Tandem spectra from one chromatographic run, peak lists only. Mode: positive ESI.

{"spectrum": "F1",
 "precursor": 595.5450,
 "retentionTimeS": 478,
 "moz": [249.1232, 266.2552, 456.0577, 463.2078, 492.9938, 506.3626, 527.5029, 561.3611, 575.6028, 595.5426],
 "h": [291, 345, 412, 490, 363, 309, 285, 279, 412, 999]}

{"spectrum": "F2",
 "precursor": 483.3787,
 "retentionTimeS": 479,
 "moz": [292.9448, 422.7340, 443.7355, 446.3135, 452.8164, 466.8402, 480.3753, 481.3668, 481.8162, 483.3842],
 "h": [146, 146, 185, 142, 142, 149, 164, 651, 164, 999]}

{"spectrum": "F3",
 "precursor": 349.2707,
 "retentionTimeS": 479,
 "moz": [164.0721, 229.9006, 306.2484, 306.2936, 331.2883, 344.8680, 347.1630, 347.1967, 347.2591, 349.2697],
 "h": [132, 97, 87, 144, 94, 77, 124, 92, 77, 999]}

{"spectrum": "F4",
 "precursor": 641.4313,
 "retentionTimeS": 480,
 "moz": [228.1446, 298.7885, 327.2290, 389.2515, 441.2278, 463.1964, 506.9093, 564.0866, 603.4825, 641.4338],
 "h": [130, 112, 112, 146, 109, 101, 157, 144, 139, 999]}

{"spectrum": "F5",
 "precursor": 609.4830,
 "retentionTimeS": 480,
 "moz": [187.0910, 229.0775, 274.1791, 327.2254, 328.2338, 353.3727, 606.3765, 606.5246, 607.4677, 609.4882],
 "h": [118, 142, 113, 999, 547, 146, 122, 110, 195, 178]}

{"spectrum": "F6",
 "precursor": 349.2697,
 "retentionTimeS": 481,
 "moz": [194.7663, 290.7383, 305.2532, 321.8974, 346.8892, 347.1777, 347.2007, 347.2502, 347.2744, 349.2718],
 "h": [85, 104, 120, 78, 85, 92, 81, 175, 85, 999]}

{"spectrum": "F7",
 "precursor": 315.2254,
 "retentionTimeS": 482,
 "moz": [111.1132, 245.0812, 251.9776, 256.0887, 271.2552, 272.2636, 290.2634, 303.3713, 305.1836, 315.2263],
 "h": [141, 145, 123, 94, 121, 178, 116, 91, 153, 999]}

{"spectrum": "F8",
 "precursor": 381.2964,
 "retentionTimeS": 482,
 "moz": [147.9438, 315.2266, 316.2220, 316.2695, 338.3315, 343.9816, 358.6678, 363.3266, 365.1803, 381.2973],
 "h": [162, 554, 137, 137, 124, 137, 146, 130, 124, 999]}

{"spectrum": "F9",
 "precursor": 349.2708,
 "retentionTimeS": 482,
 "moz": [75.0297, 167.1071, 190.8997, 211.9391, 308.7473, 331.2268, 347.1560, 347.2593, 349.2707],
 "h": [19, 105, 130, 90, 118, 136, 93, 170, 999]}

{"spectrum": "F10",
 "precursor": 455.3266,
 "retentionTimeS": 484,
 "moz": [159.1410, 176.1434, 185.1387, 186.1339, 214.1555, 231.1950, 243.1756, 244.1752, 289.2392, 452.7909],
 "h": [351, 336, 648, 359, 999, 351, 374, 404, 359, 579]}

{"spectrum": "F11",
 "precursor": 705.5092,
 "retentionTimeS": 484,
 "moz": [306.9104, 416.1876, 430.9033, 566.8779, 637.2800, 640.4190, 683.4080, 702.0690, 703.0767, 705.5122],
 "h": [54, 41, 105, 49, 51, 44, 52, 42, 41, 999]}

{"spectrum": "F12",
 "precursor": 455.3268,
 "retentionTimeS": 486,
 "moz": [215.1585, 231.1949, 233.1985, 298.2210, 301.2153, 317.2150, 375.3476, 452.8161, 453.3011, 453.4771],
 "h": [544, 645, 531, 519, 594, 747, 747, 607, 999, 695]}

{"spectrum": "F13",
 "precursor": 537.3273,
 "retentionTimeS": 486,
 "moz": [236.2019, 311.3018, 337.1388, 425.1434, 453.7908, 466.3283, 466.8184, 534.4185, 535.3458, 537.3279],
 "h": [119, 107, 116, 107, 119, 139, 122, 110, 113, 999]}

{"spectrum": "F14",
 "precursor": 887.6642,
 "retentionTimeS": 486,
 "moz": [173.1502, 232.2179, 264.0869, 283.1592, 415.2744, 499.2576, 597.4708, 840.1257, 858.5298, 865.2728],
 "h": [999, 383, 408, 433, 400, 433, 533, 441, 433, 425]}

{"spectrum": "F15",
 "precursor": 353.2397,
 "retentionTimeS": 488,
 "moz": [166.0690, 207.1676, 216.9135, 247.2448, 285.1821, 331.3009, 332.3079, 333.3014, 350.7953, 351.2130],
 "h": [427, 517, 415, 415, 584, 999, 460, 483, 539, 449]}

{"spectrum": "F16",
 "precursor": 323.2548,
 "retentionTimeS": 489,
 "moz": [254.8698, 278.2074, 284.2954, 321.1759, 321.2472, 321.3008, 323.2505],
 "h": [237, 177, 171, 171, 193, 232, 999]}

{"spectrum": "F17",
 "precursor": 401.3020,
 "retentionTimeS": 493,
 "moz": [137.9836, 236.0520, 341.2332, 358.3246, 398.3100, 398.3471, 399.2099, 399.2820, 399.3249, 401.2982],
 "h": [139, 143, 179, 159, 184, 167, 159, 428, 212, 999]}

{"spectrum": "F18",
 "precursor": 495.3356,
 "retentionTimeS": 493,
 "moz": [169.9491, 226.9495, 270.1895, 327.1713, 329.2084, 492.6579, 492.9977, 493.3076, 493.6834, 495.3386],
 "h": [101, 172, 69, 66, 74, 86, 67, 98, 78, 999]}

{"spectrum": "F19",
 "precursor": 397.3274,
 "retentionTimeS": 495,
 "moz": [156.1771, 175.0383, 329.2445, 346.9296, 357.1425, 361.3146, 364.2069, 379.3142, 380.3111, 397.3298],
 "h": [53, 101, 90, 68, 112, 68, 77, 66, 79, 999]}

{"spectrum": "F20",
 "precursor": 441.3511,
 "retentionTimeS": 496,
 "moz": [226.9496, 322.3436, 331.2446, 438.3059, 439.3218, 441.3482],
 "h": [129, 31, 109, 119, 456, 999]}

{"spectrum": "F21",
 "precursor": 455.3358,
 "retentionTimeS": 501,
 "moz": [184.8841, 207.2307, 288.9285, 320.8764, 389.8442, 448.2281, 452.2951, 452.5195, 453.7820, 455.3321],
 "h": [285, 164, 266, 234, 120, 202, 215, 202, 278, 999]}

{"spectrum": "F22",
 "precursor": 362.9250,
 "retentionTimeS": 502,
 "moz": [158.9617, 160.0611, 226.9455, 227.9550, 228.9567, 250.2142, 361.1366, 361.1895, 361.2342],
 "h": [376, 171, 999, 376, 307, 401, 341, 137, 350]}

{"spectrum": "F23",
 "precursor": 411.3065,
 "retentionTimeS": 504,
 "moz": [95.0853, 177.0878, 203.1797, 217.1925, 291.1422, 302.2180, 393.3066, 409.1750, 409.3654, 411.3057],
 "h": [321, 262, 256, 309, 291, 238, 262, 244, 440, 999]}

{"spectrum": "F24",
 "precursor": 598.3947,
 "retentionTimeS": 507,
 "moz": [133.1037, 342.1967, 395.1475, 467.3643, 563.4337, 565.3250, 587.9056, 595.8610, 596.8866, 598.3943],
 "h": [135, 130, 219, 190, 127, 135, 135, 173, 135, 999]}

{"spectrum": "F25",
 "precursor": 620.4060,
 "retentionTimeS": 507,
 "moz": [133.0854, 593.7980, 606.6365, 609.9105, 617.0684, 617.3843, 617.9360, 618.7059, 618.8891, 620.4081],
 "h": [211, 164, 196, 160, 218, 243, 309, 164, 174, 999]}

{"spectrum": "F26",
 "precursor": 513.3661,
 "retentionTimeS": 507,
 "moz": [177.1245, 185.1358, 214.1541, 219.1393, 243.1776, 272.1951, 297.2244, 313.1971, 339.2343, 513.3599],
 "h": [367, 698, 654, 411, 323, 345, 426, 330, 338, 999]}

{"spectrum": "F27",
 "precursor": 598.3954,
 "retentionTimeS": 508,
 "moz": [90.9813, 296.0807, 328.9021, 394.8954, 491.2550, 532.3924, 538.5453, 595.9307, 596.1882, 598.3943],
 "h": [398, 457, 364, 313, 415, 347, 347, 381, 398, 999]}

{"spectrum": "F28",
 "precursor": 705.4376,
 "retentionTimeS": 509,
 "moz": [226.9514, 294.9293, 424.4591, 430.9220, 566.9052, 634.8705, 656.6234, 676.9644, 693.6315, 705.4380],
 "h": [577, 390, 484, 461, 437, 398, 406, 406, 453, 999]}

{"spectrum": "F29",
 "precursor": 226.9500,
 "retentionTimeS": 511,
 "moz": [143.9619, 158.9618, 185.9872, 188.8973, 197.1117, 210.1144, 212.1735],
 "h": [287, 999, 369, 139, 352, 279, 410]}

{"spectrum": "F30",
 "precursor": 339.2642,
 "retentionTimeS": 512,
 "moz": [109.1019, 117.0887, 221.2233, 243.9418, 268.2626, 271.1750, 321.3172, 337.1097, 337.1971, 339.2658],
 "h": [265, 199, 158, 270, 194, 138, 189, 184, 199, 999]}

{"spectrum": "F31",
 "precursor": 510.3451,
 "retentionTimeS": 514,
 "moz": [87.1104, 173.1592, 185.1413, 217.1071, 231.1998, 306.8823, 347.2854, 499.3642, 507.8683, 510.3409],
 "h": [118, 118, 234, 116, 116, 123, 106, 243, 111, 999]}

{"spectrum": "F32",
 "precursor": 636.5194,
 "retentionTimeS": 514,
 "moz": [158.9590, 226.9503, 286.8517, 362.9221, 430.9112, 435.1696, 604.9027, 634.1549, 634.7397, 636.5165],
 "h": [213, 257, 133, 470, 999, 130, 139, 136, 151, 426]}

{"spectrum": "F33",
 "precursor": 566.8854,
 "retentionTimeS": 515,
 "moz": [158.9632, 226.9457, 233.0829, 278.2772, 294.9387, 362.7648, 362.9277, 430.9098, 545.6479, 564.8756],
 "h": [546, 999, 182, 182, 415, 187, 523, 915, 182, 261]}

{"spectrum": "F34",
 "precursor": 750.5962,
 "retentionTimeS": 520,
 "moz": [221.2560, 322.7334, 365.1383, 413.2664, 414.2680, 679.0780, 713.9688, 730.1304, 748.4536, 749.0635],
 "h": [121, 154, 132, 999, 195, 143, 132, 146, 154, 149]}

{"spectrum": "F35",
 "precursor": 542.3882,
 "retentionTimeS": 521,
 "moz": [115.1152, 117.0906, 185.1334, 214.1545, 231.1991, 243.1790, 272.1923, 289.2436, 369.2666, 370.2677],
 "h": [293, 319, 805, 999, 920, 314, 711, 246, 439, 335]}

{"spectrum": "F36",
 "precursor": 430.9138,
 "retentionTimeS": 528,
 "moz": [120.1472, 136.1241, 201.8397, 226.9536, 227.9489, 227.9699, 362.9113, 363.9332, 428.3618, 429.3144],
 "h": [142, 122, 130, 999, 125, 117, 128, 125, 133, 122]}

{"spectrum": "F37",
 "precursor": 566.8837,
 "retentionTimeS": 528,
 "moz": [158.9622, 226.9510, 294.9435, 353.7127, 362.9311, 363.9273, 430.9096, 497.3867, 500.9797, 536.4490],
 "h": [236, 611, 467, 201, 851, 179, 999, 179, 183, 218]}

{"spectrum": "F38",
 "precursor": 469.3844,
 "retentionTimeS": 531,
 "moz": [111.9938, 241.1891, 273.2831, 351.9556, 450.4260, 466.3924, 466.8309, 467.2826, 467.3514, 469.3864],
 "h": [61, 85, 61, 100, 80, 73, 131, 88, 68, 999]}

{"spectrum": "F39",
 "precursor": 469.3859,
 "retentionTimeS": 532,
 "moz": [200.9529, 226.9480, 275.9118, 314.2584, 374.9004, 382.6512, 403.3278, 466.5388, 467.4937, 469.3863],
 "h": [103, 88, 105, 90, 95, 117, 117, 98, 93, 999]}

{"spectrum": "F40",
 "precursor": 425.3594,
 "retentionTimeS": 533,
 "moz": [179.0343, 213.2418, 217.1072, 247.2074, 288.1949, 323.9750, 357.2505, 365.7506, 417.8130, 425.3594],
 "h": [83, 85, 105, 93, 83, 97, 99, 151, 81, 999]}

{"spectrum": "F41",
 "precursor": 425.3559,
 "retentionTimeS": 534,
 "moz": [127.0772, 220.9038, 228.1986, 255.2165, 275.1091, 312.9086, 317.2043, 422.3102, 423.3160, 425.3574],
 "h": [515, 343, 484, 323, 474, 333, 454, 363, 424, 999]}

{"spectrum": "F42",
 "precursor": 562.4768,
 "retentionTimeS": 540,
 "moz": [214.0274, 255.2262, 294.9368, 362.9303, 430.9073, 540.6343, 559.5119, 560.4919, 560.8578, 562.4738],
 "h": [386, 412, 990, 999, 868, 342, 386, 675, 377, 350]}

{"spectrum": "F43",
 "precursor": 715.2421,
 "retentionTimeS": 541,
 "moz": [142.9344, 164.9212, 232.9028, 300.8958, 582.3787, 613.9133, 647.2514, 648.2503, 712.6390, 715.2382],
 "h": [346, 999, 354, 283, 199, 227, 633, 290, 314, 247]}

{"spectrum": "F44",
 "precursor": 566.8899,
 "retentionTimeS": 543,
 "moz": [151.0830, 158.9646, 226.9505, 294.9475, 317.1085, 362.9274, 363.9236, 430.9135, 499.9113, 547.0482],
 "h": [369, 521, 999, 326, 369, 869, 492, 934, 333, 333]}

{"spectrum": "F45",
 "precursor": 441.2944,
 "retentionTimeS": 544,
 "moz": [249.0602, 324.7743, 384.7641, 418.8958, 431.1227, 435.8425, 438.2307, 438.5046, 439.5086, 441.2972],
 "h": [186, 109, 154, 237, 96, 70, 186, 442, 288, 999]}

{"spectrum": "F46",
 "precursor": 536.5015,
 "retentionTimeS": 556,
 "moz": [144.9762, 213.0006, 241.2078, 256.2700, 336.9121, 432.9305, 433.2329, 518.4809, 533.3307, 536.4996],
 "h": [256, 302, 263, 283, 289, 256, 283, 263, 375, 999]}

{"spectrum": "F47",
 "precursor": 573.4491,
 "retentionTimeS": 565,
 "moz": [129.0594, 206.9618, 280.9233, 303.2257, 570.3673, 570.7123, 570.7571, 571.0519, 571.3792, 573.4481],
 "h": [232, 232, 216, 221, 242, 515, 227, 268, 273, 999]}

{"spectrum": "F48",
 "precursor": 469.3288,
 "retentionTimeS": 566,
 "moz": [256.1774, 427.3495, 465.5459, 466.2075, 466.3751, 467.1835, 467.2653, 467.3040, 467.3754, 469.3257],
 "h": [204, 145, 158, 139, 226, 139, 158, 170, 161, 999]}

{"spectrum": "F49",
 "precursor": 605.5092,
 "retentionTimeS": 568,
 "moz": [170.1748, 310.3157, 523.2509, 535.4308, 543.4884, 602.3552, 603.3956, 603.4267, 603.5498, 605.5161],
 "h": [205, 214, 214, 229, 214, 219, 288, 375, 419, 999]}

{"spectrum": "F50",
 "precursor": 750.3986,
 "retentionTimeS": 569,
 "moz": [119.0850, 484.9837, 487.1710, 554.3907, 693.3503, 695.3583, 709.3838, 710.3906, 711.3766, 747.5998],
 "h": [165, 197, 165, 162, 261, 165, 999, 400, 376, 168]}

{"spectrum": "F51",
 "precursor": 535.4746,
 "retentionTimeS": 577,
 "moz": [138.8385, 171.1371, 226.9540, 302.8622, 362.9252, 430.9093, 532.2820, 533.3377, 533.4154, 535.4724],
 "h": [304, 243, 320, 265, 469, 237, 260, 260, 265, 999]}

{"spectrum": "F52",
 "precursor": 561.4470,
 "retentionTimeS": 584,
 "moz": [185.7731, 200.0289, 281.2868, 282.2768, 327.6758, 425.1275, 448.8571, 551.1626, 559.3726, 561.4498],
 "h": [146, 128, 131, 238, 143, 165, 119, 119, 143, 999]}

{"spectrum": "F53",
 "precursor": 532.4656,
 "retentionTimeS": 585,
 "moz": [172.1174, 181.8954, 226.9556, 362.9227, 430.9162, 476.3274, 490.4698, 529.3706, 530.4193, 532.4672],
 "h": [195, 235, 245, 255, 220, 220, 240, 205, 215, 999]}

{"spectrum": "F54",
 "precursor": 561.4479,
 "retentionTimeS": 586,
 "moz": [281.2305, 281.2901, 282.2755, 283.2802, 294.9311, 354.8974, 423.1642, 559.3652, 559.5111, 561.4509],
 "h": [130, 246, 238, 119, 110, 116, 122, 170, 130, 999]}

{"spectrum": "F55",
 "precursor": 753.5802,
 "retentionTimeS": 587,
 "moz": [121.9958, 217.8442, 226.9544, 306.3078, 487.1696, 682.3812, 683.4630, 705.8031, 751.5010, 753.5844],
 "h": [96, 104, 141, 83, 83, 91, 83, 98, 95, 999]}

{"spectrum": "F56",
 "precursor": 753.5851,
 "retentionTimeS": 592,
 "moz": [226.9560, 235.1329, 293.2859, 346.3447, 362.9286, 689.5907, 738.6586, 751.1576, 751.2667, 753.5848],
 "h": [123, 93, 87, 109, 190, 87, 118, 107, 92, 999]}

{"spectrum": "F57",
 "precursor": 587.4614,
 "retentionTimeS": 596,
 "moz": [158.9629, 226.9546, 310.3478, 359.7620, 398.0657, 430.9128, 434.9048, 542.6406, 585.5612, 587.4667],
 "h": [240, 343, 225, 235, 225, 578, 235, 260, 328, 999]}

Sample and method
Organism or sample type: Homo sapiens
Acquired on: maXis
Preparation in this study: Skin swabs extracted in 50% ethanol, analysed by LC-MS/MS on a Bruker maXis qTOF.
Material: facial skin swab
Time: day 6
Data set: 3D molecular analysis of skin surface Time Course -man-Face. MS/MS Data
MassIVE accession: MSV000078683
